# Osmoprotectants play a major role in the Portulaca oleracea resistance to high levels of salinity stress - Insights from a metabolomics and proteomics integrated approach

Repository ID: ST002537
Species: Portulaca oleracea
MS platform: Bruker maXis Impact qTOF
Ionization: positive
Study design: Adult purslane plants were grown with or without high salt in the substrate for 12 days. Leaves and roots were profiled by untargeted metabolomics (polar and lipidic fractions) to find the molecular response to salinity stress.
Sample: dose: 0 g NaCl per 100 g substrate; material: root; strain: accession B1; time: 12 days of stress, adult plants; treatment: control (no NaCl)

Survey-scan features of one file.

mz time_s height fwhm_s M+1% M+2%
329.2 938 1.7e4 4 20 -
219.1 938 5.2e3 4 - -
345.1 938 2.4e3 5 - -
102.1 940 9.0e3 5 - -
385.3 940 2.9e3 4 - -
309.2 940 3.2e3 4 - -
280.3 942 3.4e3 5 - -
637.9 942 3.7e3 21 - -
650.4 943 3.1e3 5 61 -
635.5 943 2.8e3 18 - -
251.0 943 4.2e3 4 - -
102.1 944 1.1e4 4 - -
611.3 944 2.9e3 5 51 -
606.4 945 3.9e3 4 48 -
600.5 945 2.8e3 6 - -
561.4 945 2.7e3 6 - -
567.3 945 3.2e3 5 56 -
638.4 945 2.5e3 28 - -
562.3 946 3.1e3 5 51 -
385.3 946 8.1e3 1 - -
518.3 946 2.5e3 4 - -
570.5 946 6.1e3 9 - -
556.4 946 4.0e3 6 56 -
523.3 947 4.4e3 5 38 -
479.2 947 3.5e3 5 - -
512.4 948 6.5e3 5 34 -
517.4 948 4.3e3 5 - -
489.3 948 2.5e3 5 - -
473.3 948 7.0e3 6 34 -
401.2 948 2.5e3 3 - -
385.3 949 2.3e4 3 - -
468.4 949 6.5e3 5 33 -
421.3 949 2.5e3 4 - -
424.4 949 4.8e3 5 33 -
407.3 949 4.2e3 7 - -
275.3 949 4.1e3 6 - -
297.2 949 1.7e4 5 26 -
363.3 949 1.5e4 5 23 -
429.3 949 1.4e4 5 32 -
341.3 950 4.4e4 5 23 4
385.3 950 2.7e4 2 26 -
319.3 950 1.7e4 5 19 -
357.2 950 5.8e3 4 26 -
151.1 950 2.9e3 5 - -
488.4 950 2.5e3 13 - -
102.1 950 9.8e3 2 - -
380.3 950 2.6e3 6 - -
443.3 951 1.1e4 9 - -
570.5 951 5.3e3 2 - -
355.3 952 1.1e4 7 - -
256.3 953 2.6e3 25 - -
547.4 953 4.0e3 28 - -
529.9 953 2.9e3 10 - -
488.4 954 3.1e3 2 - -
663.5 954 2.7e3 20 - -
658.5 954 3.9e3 19 49 -
527.4 954 2.9e3 3 - -
570.5 955 6.9e3 4 - -
591.4 955 2.7e3 16 - -
637.3 955 2.6e3 5 - -
614.5 955 5.8e3 26 43 -
575.4 955 4.5e3 21 - -
619.4 955 4.0e3 17 40 -
421.3 955 3.4e3 7 - -
571.5 956 2.8e3 29 - -
483.4 957 2.9e3 13 - -
507.9 957 2.6e3 17 - -
102.1 957 1.0e4 6 - -
526.4 957 9.4e3 26 34 -
488.4 957 3.0e3 4 - -
531.4 958 5.7e3 26 - -
421.3 958 3.9e3 4 43 -
96.0 958 2.8e3 22 - -
438.4 958 5.1e3 25 - -
503.3 958 2.5e3 24 - -
487.4 959 9.3e3 24 31 -
482.4 959 8.6e3 25 - -
394.4 959 2.9e3 18 - -
443.3 959 1.5e4 20 27 -
400.3 959 4.4e3 23 - -
333.3 959 5.3e3 16 - -
355.3 960 1.7e4 8 - -
102.1 960 9.3e3 2 - -
377.3 960 7.9e3 24 29 -
399.3 961 1.6e4 25 - -
356.3 961 4.3e3 21 - -
577.4 961 2.8e3 19 - -
256.3 961 2.8e3 6 - -
619.4 962 2.9e3 10 - -
102.1 962 1.1e4 2 - -
575.4 963 4.1e3 7 - -
385.3 964 2.5e3 2 - -
102.1 964 1.1e4 3 - -
579.9 964 3.3e3 18 - -
421.3 964 3.0e3 2 - -
421.3 967 2.9e3 3 - -
415.3 967 2.5e3 25 - -
102.1 968 1.1e4 3 - -
102.1 969 1.3e4 2 - -
421.4 969 2.7e3 6 - -
195.1 969 3.7e3 13 - -
256.3 972 9.2e3 6 23 -
256.3 972 2.6e3 14 - -
284.3 972 3.3e3 40 - -
87.0 973 3.8e3 44 - -
102.1 974 1.2e4 7 - -
696.5 975 2.7e3 37 - -
425.3 977 5.3e3 5 28 -
102.1 979 1.1e4 5 - -
369.3 979 4.6e3 5 - -
311.3 979 3.4e3 9 - -
194.1 980 2.5e3 12 - -
375.3 981 2.7e3 23 - -
265.3 982 5.4e3 6 23 -
282.3 982 5.4e4 6 21 -
247.2 982 3.6e3 6 - -
393.3 986 1.0e4 2 - -
397.3 986 9.3e3 21 27 -
283.3 986 3.3e3 1 - -
413.3 986 5.3e3 10 33 -
270.3 986 4.9e3 5 - -
696.0 987 3.3e3 39 - -
429.2 987 3.0e3 10 - -
371.2 987 3.6e3 15 - -
283.3 987 2.7e3 2 - -
393.3 989 3.3e4 5 - -
393.3 994 4.1e4 6 24 -
409.3 994 7.6e3 10 - -
371.3 994 6.6e3 6 29 -
457.3 994 2.6e3 2 - -
259.2 995 2.7e3 9 - -
410.3 995 2.8e3 11 - -
457.3 996 4.5e3 2 - -
413.3 996 3.7e3 16 - -
393.3 998 1.9e4 2 - -
306.1 1001 2.7e3 14 - -
495.2 1003 5.2e3 9 - -
479.2 1003 5.3e3 12 42 -
101.1 1003 1.2e4 92 - -
305.1 1003 9.7e3 14 - -
323.1 1003 9.4e3 8 25 -
435.3 1004 3.4e3 10 - -
667.5 1004 2.5e3 26 - -
606.4 1005 2.5e3 19 - -
102.1 1005 1.2e4 27 - -
393.3 1008 4.5e3 2 - -
217.1 1008 3.2e3 92 - -
608.9 1011 3.9e3 21 - -
393.3 1012 4.6e3 2 - -
609.4 1013 3.1e3 17 47 -
523.3 1013 2.6e3 6 - -
413.3 1014 3.7e3 2 - -
273.1 1014 7.0e3 104 - -
124.0 1014 1.1e4 9 - -
611.4 1014 4.8e3 3 - -
134.0 1014 4.1e3 15 - -
145.0 1015 6.0e3 20 - -
393.3 1015 3.8e3 5 - -
261.1 1015 2.9e3 77 - -
130.2 1015 4.3e3 12 - -
667.0 1015 3.6e3 25 - -
371.2 1015 6.4e3 11 - -
309.1 1015 3.7e3 99 - -
611.9 1015 3.1e3 9 - -
669.9 1015 2.9e3 8 - -
439.2 1015 2.9e3 7 - -
227.0 1016 1.2e4 5 - -
159.0 1016 6.5e3 6 - -
325.3 1016 6.7e3 8 - -
611.4 1016 4.7e3 2 - -
91.0 1017 1.0e4 6 - -
147.0 1017 2.9e3 18 - -
122.0 1017 2.5e4 18 - -
669.4 1017 3.7e3 8 - -
102.1 1017 2.7e4 10 - -
369.3 1018 7.0e3 7 25 -
256.3 1018 3.6e3 11 - -
446.9 1018 2.6e3 5 - -
413.3 1018 6.1e3 6 30 -
378.9 1018 4.2e3 5 - -
501.4 1018 2.6e3 7 - -
457.3 1018 4.9e3 7 - -
242.9 1019 1.4e4 7 - -
107.0 1019 5.0e3 8 - -
326.9 1019 3.2e3 6 - -
174.9 1019 3.7e3 7 - -
462.9 1019 3.2e3 6 - -
478.8 1020 4.7e3 5 - -
677.4 1020 2.7e3 9 - -
258.9 1020 1.4e4 7 - -
410.8 1020 4.4e3 6 - -
385.3 1020 2.8e3 9 - -
394.9 1021 4.9e3 6 - -
342.9 1021 3.3e3 6 - -
426.8 1021 3.0e3 4 - -
194.1 1021 7.3e3 10 - -
264.8 1021 3.7e3 5 - -
368.4 1021 2.8e3 13 - -
494.8 1021 2.7e3 5 - -
276.9 1022 3.8e3 5 - -
